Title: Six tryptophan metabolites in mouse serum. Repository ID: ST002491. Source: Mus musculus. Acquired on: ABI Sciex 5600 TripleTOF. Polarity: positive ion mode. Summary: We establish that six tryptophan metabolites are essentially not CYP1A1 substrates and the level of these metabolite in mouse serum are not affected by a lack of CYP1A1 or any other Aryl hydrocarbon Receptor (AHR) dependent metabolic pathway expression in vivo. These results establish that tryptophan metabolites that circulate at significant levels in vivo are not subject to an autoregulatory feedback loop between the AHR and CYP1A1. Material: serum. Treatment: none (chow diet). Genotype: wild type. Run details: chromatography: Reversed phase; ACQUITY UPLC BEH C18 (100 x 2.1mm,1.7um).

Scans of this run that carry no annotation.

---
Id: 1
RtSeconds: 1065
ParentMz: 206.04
productMz: [80.0543]
y: [100]

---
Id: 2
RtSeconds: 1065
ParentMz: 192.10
productMz: [133.0616,91.0570,136.1106,121.1035,59.9318]
y: [100,62,51,48,34]

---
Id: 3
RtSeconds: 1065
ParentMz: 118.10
productMz: [58.0649,76.9328,59.9300,59.0720,61.9263,72.9383,57.9340,55.9357,57.9416,71.9274]
y: [100,23,20,16,13,8,7,4,4,4]

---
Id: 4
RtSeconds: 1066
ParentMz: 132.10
productMz: [62.9285,103.9551,90.9018,102.9577,55.9325,61.9310,92.0585]
y: [100,36,19,8,7,5,5]

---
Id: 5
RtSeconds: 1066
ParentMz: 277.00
productMz: [91.0518,147.0449,165.0503,135.9279,129.8765,143.0838,133.0966]
y: [100,85,60,54,53,28,27]

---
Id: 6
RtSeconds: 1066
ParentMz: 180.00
productMz: [73.0257,97.9365,77.0444,96.9340]
y: [100,93,82,23]

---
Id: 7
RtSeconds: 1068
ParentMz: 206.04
productMz: [91.0556,149.0260,98.9729,164.9080,118.9485]
y: [100,43,35,22,19]

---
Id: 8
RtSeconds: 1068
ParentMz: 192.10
productMz: [105.9560,74.0309]
y: [100,42]

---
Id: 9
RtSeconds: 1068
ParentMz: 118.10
productMz: [58.0641,59.0728,61.9284,76.9330,59.9305,72.9352,98.9561,55.9345,71.9291]
y: [100,21,15,13,11,5,4,4,4]

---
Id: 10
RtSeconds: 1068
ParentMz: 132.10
productMz: [62.9283,90.9046,103.9570,61.9281,72.9384,73.9393,102.9548]
y: [100,24,14,6,5,3,3]

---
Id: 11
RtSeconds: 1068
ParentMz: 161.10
productMz: [133.0669,146.0820,115.0526,91.0554,128.0609,77.0382,65.0366,117.0770,51.0214,59.9258,117.0671,145.0780]
y: [100,97,63,56,53,51,44,42,22,18,17,9]

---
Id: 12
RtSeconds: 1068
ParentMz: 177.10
productMz: [135.9268,94.8992,149.0236,91.0537,121.1004,57.9342,177.0970,77.0396,59.9307,79.0571,81.0704,117.0663,95.0837,135.1022,105.0752,135.1161,55.0529,121.0258,100.9529,93.0770,67.0512,125.1483]
y: [100,89,46,42,30,26,26,22,21,17,12,12,11,10,8,6,6,6,6,5,3,3]

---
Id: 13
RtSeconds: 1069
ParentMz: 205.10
productMz: [123.0853,115.0540,91.0504,149.0234,143.9682,135.1158,67.0497]
y: [100,95,37,36,35,34,16]

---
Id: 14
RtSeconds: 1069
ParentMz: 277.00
productMz: [135.9304,143.9945,95.0786,129.8781,79.0534]
y: [100,69,56,33,25]

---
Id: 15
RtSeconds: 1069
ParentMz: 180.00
productMz: [108.0792,73.0300,93.9773]
y: [100,66,12]

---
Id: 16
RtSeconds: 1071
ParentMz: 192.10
productMz: [77.0399]
y: [100]

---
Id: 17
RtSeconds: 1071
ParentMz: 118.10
productMz: [58.0646,76.9309,59.9290,59.0724,61.9271,55.9334,72.9381]
y: [100,34,30,23,15,8,8]

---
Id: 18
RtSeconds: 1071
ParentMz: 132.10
productMz: [62.9291,103.9526,90.9015,55.9342,61.9264,102.9566,62.9822,103.9681]
y: [100,23,19,7,6,5,3,3]

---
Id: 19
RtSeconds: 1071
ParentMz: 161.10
productMz: [146.0824,117.0640,91.0529,133.0727,128.0624,65.0404,84.9655,77.0405,131.0426,51.0238,103.0583,145.0726]
y: [100,77,68,43,43,36,28,26,26,16,15,9]

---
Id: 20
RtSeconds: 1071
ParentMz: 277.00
productMz: [161.0013]
y: [100]

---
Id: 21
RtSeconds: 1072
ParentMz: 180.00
productMz: [122.0970,59.9300,106.0692,52.9487]
y: [100,70,62,44]

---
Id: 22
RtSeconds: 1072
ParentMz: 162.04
productMz: [73.0276,116.0696,57.9334,70.0636,146.0985,99.9698,134.0909,126.9631,72.0419,98.9660,115.9607,58.9417,134.0643,132.0777,131.0706]
y: [100,67,20,16,15,10,10,9,7,6,6,5,5,5,5]

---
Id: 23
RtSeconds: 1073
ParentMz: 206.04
productMz: [57.9354,124.0825]
y: [100,37]

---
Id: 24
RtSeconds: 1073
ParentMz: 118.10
productMz: [58.0651,59.9293,57.9346,61.9275,59.0717,72.9366,76.9320,71.9279]
y: [100,33,19,17,17,16,14,5]

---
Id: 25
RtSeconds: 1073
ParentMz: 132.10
productMz: [62.9279,103.9541,90.9030,61.9273,87.9524,69.0708,72.9327,55.9337]
y: [100,49,14,10,5,4,3,3]

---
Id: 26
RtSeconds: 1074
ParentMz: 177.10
productMz: [135.9256,94.8991,149.0225,100.9559,59.9302,98.9640,65.0357,79.0549,121.0262,149.0366,77.0399,57.9321,57.9394,91.0551]
y: [100,69,32,22,17,16,15,9,9,8,7,7,6,6]

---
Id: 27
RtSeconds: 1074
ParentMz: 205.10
productMz: [123.0805,205.1001,159.1001,159.9746,163.1511,77.0365,149.0263,105.0675]
y: [100,65,45,34,23,16,11,9]

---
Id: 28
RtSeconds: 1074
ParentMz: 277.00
productMz: [217.8542,259.1772,235.8451,108.0141,239.9906,235.8625,235.1584,135.9235,133.0651]
y: [100,73,46,31,23,23,23,13,9]

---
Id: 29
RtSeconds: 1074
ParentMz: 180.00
productMz: [73.0271]
y: [100]

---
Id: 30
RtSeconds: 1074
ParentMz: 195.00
productMz: [167.0697,95.0493,77.0372,121.0272,65.0370,93.0302,149.0602,123.0789,51.0221,163.0682,139.0399,123.0891,149.0711,53.0446]
y: [100,86,69,49,30,30,23,20,12,10,9,9,7,4]
